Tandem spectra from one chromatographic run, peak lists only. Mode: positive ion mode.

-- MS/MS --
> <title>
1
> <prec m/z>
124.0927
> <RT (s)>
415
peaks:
80.061   0.01
83.064   0.01
90.948   0.02
99.948   0.01
113.963   0.01
124.089   1.00

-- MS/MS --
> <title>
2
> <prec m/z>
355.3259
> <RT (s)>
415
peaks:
78.006   0.22
79.023   0.16
161.134   0.22
169.138   0.19
215.185   0.15
247.182   0.18
257.232   0.17
282.271   0.15
318.046   0.21
331.308   1.00

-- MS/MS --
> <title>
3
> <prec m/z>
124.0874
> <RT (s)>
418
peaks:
83.061   0.02
106.071   0.02
107.065   0.03
124.089   1.00

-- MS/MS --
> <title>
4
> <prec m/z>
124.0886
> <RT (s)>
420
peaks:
107.059   0.03
124.089   1.00

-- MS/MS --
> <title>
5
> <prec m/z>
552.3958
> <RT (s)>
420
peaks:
117.093   1.00
131.067   0.30
205.104   0.30
225.038   0.39
228.205   0.30
302.208   0.48
360.273   0.38
389.247   0.59
479.310   0.35
506.022   0.38

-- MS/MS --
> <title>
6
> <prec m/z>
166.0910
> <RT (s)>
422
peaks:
123.096   0.06
124.089   1.00
125.072   0.06
125.088   0.07
149.075   0.06

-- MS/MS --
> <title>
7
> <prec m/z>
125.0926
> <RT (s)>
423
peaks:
83.064   0.68
84.057   1.00
107.059   0.57

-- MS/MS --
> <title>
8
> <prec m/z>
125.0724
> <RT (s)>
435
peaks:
83.061   0.72
84.043   0.78
95.060   0.61
109.048   1.00

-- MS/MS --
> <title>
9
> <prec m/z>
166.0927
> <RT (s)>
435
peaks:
120.081   0.09
124.089   1.00
125.070   0.09
147.126   0.13
148.089   0.13

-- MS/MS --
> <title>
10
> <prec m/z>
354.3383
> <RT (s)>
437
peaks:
95.020   0.23
127.092   0.14
155.181   0.09
213.186   0.10
277.121   0.09
311.319   0.09
313.295   0.32
323.970   0.09
331.301   1.00
332.308   0.53

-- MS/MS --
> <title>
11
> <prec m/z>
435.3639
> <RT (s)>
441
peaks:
85.105   0.07
98.986   1.00
104.058   0.05
180.982   0.06
190.900   0.08
231.145   0.05
239.204   0.10
313.150   0.08
410.286   0.05
433.288   0.09

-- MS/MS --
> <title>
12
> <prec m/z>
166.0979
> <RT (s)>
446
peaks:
84.046   0.06
107.061   0.06
124.088   1.00
125.090   0.15
150.068   0.06
166.101   0.84

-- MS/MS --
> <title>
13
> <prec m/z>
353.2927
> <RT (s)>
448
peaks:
97.102   0.14
113.079   0.10
131.091   0.31
183.158   0.17
253.287   0.09
295.284   0.19
313.288   0.31
331.300   1.00
332.307   0.32
333.315   0.13

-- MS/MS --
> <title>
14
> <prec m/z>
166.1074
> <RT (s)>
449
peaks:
84.046   0.10
124.088   1.00
125.071   0.08
126.090   0.14
151.010   0.08

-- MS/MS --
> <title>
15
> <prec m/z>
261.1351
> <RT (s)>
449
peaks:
101.043   0.11
175.066   0.07
236.887   0.09
261.132   1.00

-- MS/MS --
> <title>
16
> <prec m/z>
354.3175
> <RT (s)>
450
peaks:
75.028   0.17
113.080   0.15
131.087   0.16
147.086   0.13
295.283   0.20
313.293   0.24
314.299   0.15
331.302   1.00
332.295   0.22
354.320   0.70

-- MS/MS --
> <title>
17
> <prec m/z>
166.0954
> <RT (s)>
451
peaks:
124.088   1.00
125.074   0.14
135.094   0.06
138.072   0.06
150.068   0.06

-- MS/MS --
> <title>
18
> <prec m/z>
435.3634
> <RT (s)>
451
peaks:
80.053   0.11
98.986   1.00
104.051   0.08
116.997   0.12
199.003   0.07
214.985   0.07
229.000   0.08
292.027   0.06
394.273   0.08
416.221   0.07

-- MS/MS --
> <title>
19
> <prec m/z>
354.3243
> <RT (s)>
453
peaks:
77.009   0.07
95.018   0.13
121.072   0.07
131.090   0.17
313.297   0.38
314.298   0.09
331.302   1.00
332.305   0.34
333.297   0.08
354.322   0.39

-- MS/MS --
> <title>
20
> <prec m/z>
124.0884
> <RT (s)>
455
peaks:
83.064   0.02
84.046   0.01
124.089   1.00

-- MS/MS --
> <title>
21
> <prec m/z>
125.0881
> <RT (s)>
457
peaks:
83.062   0.30
84.064   0.12
108.082   0.17
125.088   1.00

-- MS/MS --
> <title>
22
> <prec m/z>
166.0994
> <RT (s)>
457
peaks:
97.075   0.10
107.059   0.10
124.089   0.77
125.077   0.10
125.094   0.08
133.063   0.06
142.973   0.06
166.099   1.00

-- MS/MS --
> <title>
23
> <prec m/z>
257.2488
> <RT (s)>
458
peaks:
85.102   0.12
89.063   0.09
95.087   0.09
103.078   0.11
123.114   0.09
135.106   0.11
175.059   0.11
199.124   0.09
241.218   0.08
257.249   1.00

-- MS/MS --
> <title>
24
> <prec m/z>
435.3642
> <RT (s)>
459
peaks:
98.986   1.00
100.872   0.07
116.994   0.19
177.118   0.10
215.000   0.07
372.193   0.08
433.346   0.09
433.814   0.05

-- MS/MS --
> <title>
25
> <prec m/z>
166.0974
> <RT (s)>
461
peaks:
84.048   0.05
95.089   0.08
124.089   0.71
125.083   0.06
142.971   0.05
151.013   0.05
166.099   1.00

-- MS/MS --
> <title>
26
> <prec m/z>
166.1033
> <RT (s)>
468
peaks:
84.044   0.08
124.089   1.00
125.963   0.07
150.068   0.06

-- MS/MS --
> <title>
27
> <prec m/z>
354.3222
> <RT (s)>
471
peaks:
75.028   0.12
99.067   0.12
113.080   0.11
131.096   0.12
249.177   0.08
313.294   0.24
331.305   1.00
332.266   0.08
332.310   0.24
351.324   0.10

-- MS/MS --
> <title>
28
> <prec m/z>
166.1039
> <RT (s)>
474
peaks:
81.073   0.06
82.027   0.08
83.052   0.09
124.089   1.00
125.091   0.09
148.086   0.07

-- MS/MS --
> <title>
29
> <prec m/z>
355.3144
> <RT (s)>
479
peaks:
112.052   0.13
131.096   0.15
313.294   0.28
314.295   0.16
331.305   1.00
332.307   0.67
333.305   0.17
338.348   0.15
349.315   0.14
353.208   0.12

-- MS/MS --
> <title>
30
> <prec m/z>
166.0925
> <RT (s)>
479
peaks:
97.073   0.06
124.091   1.00
125.091   0.06
143.978   0.07
148.094   0.13
150.070   0.06
152.964   0.06
160.980   0.04

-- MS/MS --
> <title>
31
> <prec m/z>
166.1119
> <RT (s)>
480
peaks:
84.047   0.22
84.067   0.11
124.088   1.00
125.075   0.09
126.075   0.10
151.072   0.07

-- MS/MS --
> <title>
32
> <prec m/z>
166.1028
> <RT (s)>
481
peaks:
83.064   0.12
84.046   0.11
124.089   0.45
125.075   0.09
148.090   0.04
149.078   0.07
166.099   1.00

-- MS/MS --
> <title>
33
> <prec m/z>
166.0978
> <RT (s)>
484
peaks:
105.045   0.06
119.010   0.07
124.088   0.53
125.091   0.12
140.106   0.06
143.965   0.06
148.090   0.17
166.100   1.00

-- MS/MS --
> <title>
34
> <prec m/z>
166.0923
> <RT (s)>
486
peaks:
84.045   0.07
123.054   0.04
124.088   1.00
125.072   0.11
126.102   0.08
148.078   0.06
150.075   0.09

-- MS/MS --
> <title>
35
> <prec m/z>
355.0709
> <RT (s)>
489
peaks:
79.056   0.13
100.069   0.15
111.063   0.10
120.038   0.10
147.083   0.09
165.104   0.10
313.294   0.33
331.304   1.00
331.709   0.11
332.306   0.31

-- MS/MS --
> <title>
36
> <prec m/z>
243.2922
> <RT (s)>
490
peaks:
82.951   0.89
85.104   0.76
122.071   0.62
145.095   0.68
179.070   0.68
183.136   0.54
227.068   1.00
236.886   0.51
241.118   0.46
241.774   0.46

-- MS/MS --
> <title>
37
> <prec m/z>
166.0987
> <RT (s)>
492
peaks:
83.064   0.06
84.048   0.03
124.089   0.68
125.068   0.03
166.098   1.00

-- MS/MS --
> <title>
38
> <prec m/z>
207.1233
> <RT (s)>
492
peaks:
83.063   0.12
124.086   0.07
148.091   0.07
149.100   0.09
165.082   0.07
165.122   0.14
166.096   0.06
166.120   0.07
191.151   0.07
207.125   1.00

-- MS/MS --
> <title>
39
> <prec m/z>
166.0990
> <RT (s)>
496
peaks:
84.039   0.08
120.084   0.05
123.096   0.04
124.090   0.74
125.072   0.09
125.965   0.03
142.972   0.04
148.089   0.07
166.098   1.00

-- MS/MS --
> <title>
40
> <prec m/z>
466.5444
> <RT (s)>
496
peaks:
81.072   0.50
191.128   0.52
191.177   0.50
287.189   0.52
298.075   1.00
302.815   0.48
347.147   0.79
382.415   0.45
452.344   0.64
464.302   0.93

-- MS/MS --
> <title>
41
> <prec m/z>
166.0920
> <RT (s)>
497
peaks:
83.059   0.09
84.050   0.15
107.088   0.06
121.029   0.08
124.089   1.00
125.067   0.11
125.091   0.12
126.072   0.12
138.094   0.09

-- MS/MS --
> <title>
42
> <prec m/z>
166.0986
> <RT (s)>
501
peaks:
83.063   0.04
84.047   0.21
109.081   0.08
122.086   0.04
124.089   0.93
125.083   0.14
150.053   0.04
151.013   0.08
166.099   1.00

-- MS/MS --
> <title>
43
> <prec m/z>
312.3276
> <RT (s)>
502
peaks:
100.079   0.08
102.095   0.08
132.093   0.09
215.225   0.06
256.269   0.07
269.918   0.08
272.130   0.13
310.181   0.10
312.329   1.00

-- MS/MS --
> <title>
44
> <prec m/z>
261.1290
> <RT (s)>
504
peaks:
118.073   0.05
137.026   0.06
144.052   0.07
146.062   0.05
160.966   0.06
175.065   0.12
188.076   0.05
201.109   0.05
261.133   1.00

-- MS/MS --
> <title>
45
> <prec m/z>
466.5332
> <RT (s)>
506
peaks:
126.017   1.00
184.016   0.57
221.135   0.39
249.100   0.41
281.060   0.59
282.069   0.71
297.240   0.61
424.163   0.39
424.726   0.45
464.278   0.41

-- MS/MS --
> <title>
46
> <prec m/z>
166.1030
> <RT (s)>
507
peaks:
84.047   0.09
84.082   0.07
105.073   0.07
124.088   1.00
125.070   0.05
125.092   0.08
142.965   0.05

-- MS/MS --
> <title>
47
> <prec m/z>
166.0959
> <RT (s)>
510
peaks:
84.044   0.03
124.089   0.73
125.083   0.03
126.967   0.03
138.059   0.03
148.090   0.05
166.099   1.00

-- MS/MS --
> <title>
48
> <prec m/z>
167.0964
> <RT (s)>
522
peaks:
84.047   0.12
85.049   0.14
95.064   0.07
124.089   1.00
125.076   0.08
125.098   0.06
142.968   0.06
150.068   0.17
165.130   0.07
167.098   0.36

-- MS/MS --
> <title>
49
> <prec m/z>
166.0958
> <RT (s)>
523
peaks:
110.061   0.04
121.079   0.03
124.089   0.71
125.074   0.14
148.087   0.04
166.098   1.00

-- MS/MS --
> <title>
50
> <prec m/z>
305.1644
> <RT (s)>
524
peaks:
143.035   0.06
169.086   0.05
187.067   0.07
212.232   0.05
224.106   0.05
248.121   0.06
262.823   0.06
303.114   0.16
303.145   0.06
305.161   1.00

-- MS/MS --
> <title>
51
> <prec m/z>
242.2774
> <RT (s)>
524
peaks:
163.103   1.00

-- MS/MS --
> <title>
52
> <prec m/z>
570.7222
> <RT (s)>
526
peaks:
117.091   0.16
215.142   0.16
231.158   0.19
234.177   0.17
273.186   0.17
362.316   0.17
383.262   0.19
567.531   0.25
568.566   0.22
570.718   1.00

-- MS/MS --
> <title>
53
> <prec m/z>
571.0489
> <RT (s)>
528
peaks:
115.079   0.64
145.033   0.86
215.143   0.76
244.281   0.74
302.204   1.00
366.144   0.71
568.141   0.71
568.577   0.74
569.399   0.86
569.441   0.98

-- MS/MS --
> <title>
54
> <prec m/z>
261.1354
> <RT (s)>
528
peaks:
144.079   0.41
146.067   0.38
147.072   0.29
152.094   0.35
166.092   0.29
175.062   1.00
177.113   0.32
203.099   0.27
220.075   0.24
227.965   0.45

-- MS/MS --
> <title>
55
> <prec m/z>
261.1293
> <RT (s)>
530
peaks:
105.070   0.11
132.048   0.09
136.054   0.06
163.134   0.17
175.065   0.20
176.066   0.08
177.062   0.08
178.093   0.12
184.963   0.05
261.132   1.00

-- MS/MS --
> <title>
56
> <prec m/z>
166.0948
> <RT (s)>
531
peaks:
83.064   0.09
107.063   0.03
111.056   0.03
124.088   0.63
125.077   0.11
125.091   0.08
126.068   0.03
148.089   0.03
149.089   0.04
166.098   1.00

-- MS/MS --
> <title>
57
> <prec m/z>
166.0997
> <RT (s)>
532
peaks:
83.065   0.05
84.047   0.07
124.089   1.00
125.076   0.05
148.088   0.03
149.091   0.03
150.070   0.07
166.100   0.81

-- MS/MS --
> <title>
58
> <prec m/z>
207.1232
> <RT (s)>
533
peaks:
124.088   0.18
148.090   0.40
150.071   0.09
165.068   0.11
165.114   0.50
166.099   0.35
167.103   0.05
207.125   1.00

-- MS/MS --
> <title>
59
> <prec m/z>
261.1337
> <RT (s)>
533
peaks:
162.054   0.63
175.066   0.80
177.044   0.70
177.130   1.00
183.082   0.83
218.120   0.53
259.168   0.77

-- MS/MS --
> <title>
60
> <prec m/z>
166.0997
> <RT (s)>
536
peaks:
84.046   0.02
109.063   0.03
124.089   0.80
125.083   0.04
143.976   0.03
148.083   0.04
150.065   0.03
151.014   0.05
166.099   1.00

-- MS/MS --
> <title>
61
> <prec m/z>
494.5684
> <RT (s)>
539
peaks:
170.043   0.04
259.099   0.07
267.172   0.06
282.815   0.05
414.994   0.05
453.323   0.07
475.405   0.05
489.724   0.05
492.549   0.06
494.570   1.00

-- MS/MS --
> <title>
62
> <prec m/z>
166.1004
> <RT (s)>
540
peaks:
83.064   0.01
84.048   0.04
124.088   0.53
125.075   0.10
126.074   0.02
148.087   0.09
149.061   0.01
149.090   0.01
150.112   0.01
166.099   1.00

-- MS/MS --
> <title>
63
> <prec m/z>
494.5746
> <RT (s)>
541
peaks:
98.987   1.00
126.069   0.29
137.009   0.31
158.967   0.44
187.038   0.45
271.331   0.48
435.345   0.49
453.337   0.34
454.375   0.32
455.335   0.30

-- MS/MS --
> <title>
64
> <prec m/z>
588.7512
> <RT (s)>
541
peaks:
133.091   0.45
175.136   1.00
233.173   0.68
284.285   0.62
310.308   0.63
351.721   0.45
400.268   0.53
447.306   0.48
463.063   0.50
496.340   0.70

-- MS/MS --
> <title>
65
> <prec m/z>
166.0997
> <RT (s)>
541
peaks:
82.053   0.02
84.046   0.07
109.078   0.02
112.136   0.03
123.095   0.02
124.090   1.00
125.073   0.02
125.090   0.05
148.076   0.02
166.099   0.93

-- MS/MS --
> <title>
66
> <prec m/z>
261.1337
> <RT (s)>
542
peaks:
136.094   0.08
175.060   0.07
188.072   0.06
204.118   0.09
217.861   0.05
232.179   0.08
241.201   0.08
245.085   0.07
249.928   0.09
261.135   1.00

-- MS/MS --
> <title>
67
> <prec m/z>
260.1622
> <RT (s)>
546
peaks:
93.064   0.07
126.030   0.05
136.094   0.05
137.073   0.05
146.063   0.07
147.036   0.09
217.096   0.05
218.164   0.05
219.072   0.10
260.165   1.00

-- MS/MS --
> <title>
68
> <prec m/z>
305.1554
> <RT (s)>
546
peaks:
139.115   0.05
206.244   0.05
212.237   0.14
262.831   0.06
271.922   0.06
303.145   0.11
305.157   1.00

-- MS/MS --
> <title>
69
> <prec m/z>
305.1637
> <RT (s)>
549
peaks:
80.947   0.35
91.058   0.59
92.056   0.43
127.044   0.49
212.243   1.00
227.985   0.45
262.855   0.54
282.280   0.52
303.134   0.78
303.164   0.74

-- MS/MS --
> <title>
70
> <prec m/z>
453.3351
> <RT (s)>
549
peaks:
98.989   0.02
104.994   0.02
187.038   0.63
188.041   0.09
240.066   0.02
294.119   0.02
411.300   0.03
419.763   0.02
437.348   0.02
453.331   1.00

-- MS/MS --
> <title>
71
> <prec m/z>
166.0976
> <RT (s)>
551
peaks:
81.047   0.03
83.063   0.04
84.048   0.06
110.085   0.03
124.088   0.85
125.033   0.03
125.071   0.03
125.093   0.04
148.085   0.06
166.099   1.00

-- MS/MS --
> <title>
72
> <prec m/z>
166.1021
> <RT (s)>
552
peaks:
83.061   0.02
84.046   0.06
102.057   0.05
107.063   0.03
108.049   0.03
121.066   0.02
124.088   0.87
125.075   0.03
148.089   0.06
166.099   1.00

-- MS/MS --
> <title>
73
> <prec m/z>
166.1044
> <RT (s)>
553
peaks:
83.062   0.03
84.048   0.08
97.085   0.03
123.091   0.03
124.089   1.00
125.071   0.18
125.098   0.05
148.088   0.04
148.112   0.03
149.087   0.04

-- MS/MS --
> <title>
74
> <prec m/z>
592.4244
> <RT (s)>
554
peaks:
186.128   0.25
190.906   0.19
215.144   0.17
310.312   0.35
588.555   0.20
589.378   0.37
589.556   0.89
590.405   0.20
590.560   0.21
592.425   1.00

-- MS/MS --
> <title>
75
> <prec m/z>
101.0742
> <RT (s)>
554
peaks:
83.064   0.04
84.083   0.04
101.073   1.00

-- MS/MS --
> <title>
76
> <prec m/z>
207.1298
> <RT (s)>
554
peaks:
83.066   0.09
145.062   0.06
148.088   0.14
152.054   0.05
153.074   0.11
165.113   1.00
166.098   0.09
166.117   0.07

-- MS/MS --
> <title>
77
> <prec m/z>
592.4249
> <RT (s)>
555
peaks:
115.078   0.20
190.904   0.23
244.167   0.24
310.308   0.28
588.550   0.14
589.377   0.25
589.550   0.77
590.063   0.13
590.548   0.22
592.424   1.00

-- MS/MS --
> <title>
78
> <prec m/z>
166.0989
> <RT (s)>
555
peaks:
83.058   0.02
124.088   0.74
125.073   0.04
125.092   0.03
138.079   0.02
143.961   0.02
148.087   0.04
149.075   0.08
150.066   0.04
166.099   1.00

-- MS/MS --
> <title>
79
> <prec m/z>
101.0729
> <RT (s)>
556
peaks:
100.078   0.21
100.112   0.03
101.039   0.03
101.053   0.03
101.073   1.00

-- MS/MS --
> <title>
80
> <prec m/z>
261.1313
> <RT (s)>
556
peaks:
90.981   0.07
172.077   0.05
175.066   0.12
188.069   0.05
198.185   0.03
212.765   0.03
218.134   0.04
219.092   0.06
261.131   1.00

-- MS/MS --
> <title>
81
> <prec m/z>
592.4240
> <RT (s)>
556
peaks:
101.095   0.20
117.093   0.29
233.173   0.20
310.307   0.32
311.313   0.27
491.281   0.17
589.393   0.44
589.552   0.25
590.415   0.31
592.426   1.00

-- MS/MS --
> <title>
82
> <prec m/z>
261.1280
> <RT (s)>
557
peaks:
90.978   0.15
152.866   0.06
169.078   0.06
172.002   0.10
175.063   0.18
192.098   0.06
215.106   0.05
231.072   0.13
259.207   0.07
261.129   1.00

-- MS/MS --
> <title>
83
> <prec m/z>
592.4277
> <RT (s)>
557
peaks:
117.091   0.10
233.171   0.09
310.317   0.16
401.775   0.09
589.385   0.19
589.553   0.35
590.059   0.10
590.392   0.17
590.430   0.14
592.428   1.00

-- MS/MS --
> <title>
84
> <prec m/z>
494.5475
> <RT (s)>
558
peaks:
98.986   1.00
187.038   0.34
217.124   0.25
242.826   0.33
382.859   0.27
453.337   0.25
454.354   0.28
477.830   0.28
492.344   0.23
492.548   0.29

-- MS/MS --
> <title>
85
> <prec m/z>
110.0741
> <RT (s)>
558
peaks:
109.078   0.79
109.918   0.05
110.073   1.00

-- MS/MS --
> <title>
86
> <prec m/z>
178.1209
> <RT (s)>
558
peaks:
91.060   0.05
119.052   0.20
133.103   0.05
135.068   0.05
178.124   1.00

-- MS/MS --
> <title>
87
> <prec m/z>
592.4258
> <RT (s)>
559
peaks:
175.135   0.19
242.110   0.11
309.325   0.20
310.315   0.47
327.336   0.10
588.556   0.11
589.393   0.11
589.553   0.35
590.391   0.11
592.421   1.00

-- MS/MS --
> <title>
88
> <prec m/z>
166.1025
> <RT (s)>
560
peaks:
83.060   0.04
84.046   0.01
107.067   0.02
122.103   0.02
124.089   0.48
125.075   0.06
140.084   0.01
148.089   0.04
149.085   0.01
166.099   1.00

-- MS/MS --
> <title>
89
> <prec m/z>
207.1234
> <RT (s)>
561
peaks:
124.088   0.11
125.094   0.09
148.085   0.26
149.069   0.12
150.067   0.10
165.118   0.52
166.097   0.15
166.116   0.09
183.088   0.09
207.127   1.00

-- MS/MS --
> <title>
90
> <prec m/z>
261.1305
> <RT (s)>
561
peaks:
101.100   0.07
147.072   0.05
152.083   0.06
175.055   0.07
188.073   0.05
198.030   0.04
223.243   0.05
261.131   1.00

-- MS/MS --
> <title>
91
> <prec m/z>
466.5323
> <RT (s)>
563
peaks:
147.123   0.04
154.087   0.05
162.921   0.05
198.097   0.05
205.196   0.04
237.909   0.08
300.995   0.05
317.106   0.04
367.325   0.05
466.535   1.00

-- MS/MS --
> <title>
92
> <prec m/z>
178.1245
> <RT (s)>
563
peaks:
91.054   0.05
107.064   0.08
119.050   0.31
123.082   0.06
178.126   1.00

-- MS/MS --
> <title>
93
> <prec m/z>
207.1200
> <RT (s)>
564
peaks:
80.949   0.11
83.062   0.11
124.086   0.09
148.089   0.58
150.067   0.21
164.117   0.19
165.117   1.00
166.098   0.64
166.135   0.10
190.101   0.12

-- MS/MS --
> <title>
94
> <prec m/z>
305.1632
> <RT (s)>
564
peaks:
104.008   0.61
118.114   0.94
151.018   0.72
163.072   0.67
168.040   0.83
169.042   0.92
195.086   0.61
303.101   1.00
303.156   0.67
303.225   0.78

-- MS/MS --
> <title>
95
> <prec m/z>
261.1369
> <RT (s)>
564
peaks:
77.962   0.18
90.980   0.35
127.061   0.29
147.071   0.32
165.092   0.18
175.064   1.00
176.092   0.20
180.137   0.13
186.087   0.17
220.114   0.23

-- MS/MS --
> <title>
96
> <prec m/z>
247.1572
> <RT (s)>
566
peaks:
107.064   0.08
124.089   1.00
148.089   0.12
149.091   0.05
165.114   0.09
203.067   0.06
205.107   0.06
205.148   0.07
206.158   0.06
208.086   0.07

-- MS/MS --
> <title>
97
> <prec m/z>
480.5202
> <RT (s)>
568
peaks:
207.139   0.10
228.233   0.15
253.136   0.12
256.260   0.10
257.265   0.10
308.135   0.10
366.974   0.14
435.174   0.09
465.054   0.10
480.516   1.00

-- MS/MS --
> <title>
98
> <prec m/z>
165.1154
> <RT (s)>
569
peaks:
83.065   0.11
106.042   0.04
121.074   0.04
123.093   0.13
124.089   1.00
125.087   0.13
126.075   0.04
148.086   0.25
149.089   0.08
165.115   0.68

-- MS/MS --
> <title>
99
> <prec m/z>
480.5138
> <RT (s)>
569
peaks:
89.061   0.08
169.100   0.08
170.038   0.07
176.994   0.07
228.235   0.05
254.989   0.05
265.906   0.07
272.941   0.06
465.335   0.06
480.518   1.00

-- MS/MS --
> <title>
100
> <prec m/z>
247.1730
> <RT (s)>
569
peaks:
80.952   0.05
107.969   0.06
124.088   1.00
125.094   0.16
148.088   0.05
164.091   0.07
189.116   0.12
206.141   0.05
236.955   0.07
247.169   0.10

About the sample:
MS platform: maXis
Study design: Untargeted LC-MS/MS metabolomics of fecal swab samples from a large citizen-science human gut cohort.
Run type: blank
Dataset: AmericanGut3K dataset
